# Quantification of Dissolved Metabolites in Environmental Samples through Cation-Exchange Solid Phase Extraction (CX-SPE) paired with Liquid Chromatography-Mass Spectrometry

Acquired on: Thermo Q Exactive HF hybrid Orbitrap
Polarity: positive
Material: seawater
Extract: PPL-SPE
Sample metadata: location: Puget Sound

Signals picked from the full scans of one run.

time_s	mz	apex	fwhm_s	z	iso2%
411	412.196	2.2e4	8	-	-
411	95.050	1.9e4	15	-	-
411	185.129	1.9e4	20	-	-
411	236.128	1.7e4	13	-	-
411	182.190	1.6e4	5	-	-
411	183.077	3.2e4	20	-	-
411	225.123	2.2e4	50	-	-
411	240.142	1.8e4	19	-	-
412	100.051	2.1e4	25	-	-
412	369.101	1.7e4	7	-	-
413	222.149	3.7e4	47	-	-
413	240.123	1.7e4	8	-	-
413	163.087	1.7e4	5	-	-
414	366.211	2.5e4	5	-	-
414	178.108	2.1e4	25	-	-
414	164.118	2.0e4	41	-	-
415	179.118	2.0e4	8	-	-
415	130.061	1.8e4	13	-	-
416	150.077	6.8e4	14	-	-
416	60.082	2.4e4	13	-	-
416	96.058	2.4e4	24	-	-
416	335.159	2.1e4	46	-	-
416	245.113	1.9e4	18	-	-
416	137.082	1.8e4	13	-	-
417	199.181	1.1e5	39	-	-
417	398.181	2.8e4	30	-	-
417	164.093	2.8e4	9	-	-
417	252.123	2.1e4	13	-	-
417	368.170	2.0e4	15	-	-
417	184.108	1.9e4	12	-	-
417	414.175	1.9e4	8	-	-
417	428.191	1.6e4	15	-	-
418	315.157	2.1e4	16	-	-
418	216.124	1.9e4	26	-	-
418	314.179	1.9e4	10	-	-
418	412.992	1.9e4	8	-	-
418	326.159	1.8e4	8	-	-
420	157.083	2.8e4	12	-	-
420	312.144	2.2e4	32	-	-
420	151.073	1.6e4	11	-	-
421	139.073	6.2e4	11	-	-
421	340.123	2.4e4	14	-	-
421	224.100	2.3e4	28	-	-
421	135.044	2.2e4	53	-	-
421	82.066	1.8e4	9	-	-
421	149.014	1.7e4	7	-	-
421	108.081	1.6e4	8	-	-
422	474.144	3.6e4	27	-	-
422	372.961	2.7e4	24	-	-
422	539.227	2.0e4	9	-	-
422	235.108	1.9e4	18	-	-
422	180.160	1.8e4	9	-	-
423	126.077	4.4e4	16	-	-
423	216.066	2.7e4	32	-	-
423	148.097	2.2e4	23	-	-
423	247.166	1.7e4	16	-	-
423	167.082	1.7e4	11	-	-
424	61.061	2.5e4	78	-	-
424	141.113	2.2e4	22	-	-
425	352.047	1.9e4	5	-	-
426	136.051	5.7e4	15	-	-
426	512.503	2.2e4	17	-	-
427	229.155	4.7e4	20	-	-
427	444.167	1.7e4	6	-	-
427	152.071	5.6e4	27	-	-
427	146.081	5.2e4	36	-	-
427	214.126	4.0e4	97	-	-
427	521.216	2.1e4	26	-	-
427	224.128	2.0e4	19	-	-
427	302.138	2.0e4	24	-	-
427	318.301	2.0e4	22	-	-
427	200.128	1.8e4	11	-	-
428	128.071	8.6e4	36	-	-
428	391.189	2.7e4	51	-	-
428	237.087	2.3e4	24	-	-
428	154.050	2.2e4	58	-	-
428	164.107	1.8e4	12	-	-
429	262.144	2.5e4	21	-	-
429	216.096	2.0e4	8	-	-
429	298.176	2.0e4	22	-	-
430	338.160	2.4e4	14	-	-
430	208.097	2.3e4	50	-	-
430	254.139	1.6e4	8	-	-
431	128.107	2.6e4	77	-	-
431	453.190	2.3e4	31	-	-
431	144.927	2.1e4	12	-	-
431	264.123	2.1e4	14	-	-
431	181.109	2.0e4	8	-	-
431	317.171	1.9e4	8	-	-
431	95.050	1.9e4	13	-	-
431	150.091	1.8e4	8	-	-
432	159.076	1.6e5	262	-	-
432	158.081	3.4e4	120	-	-
432	168.063	2.9e4	25	-	-
432	145.985	2.6e4	73	-	-
432	579.278	2.1e4	16	-	-
432	399.972	2.1e4	12	-	-
432	428.191	2.0e4	10	-	-
432	680.994	1.8e4	19	-	-
433	209.154	2.4e4	23	-	-
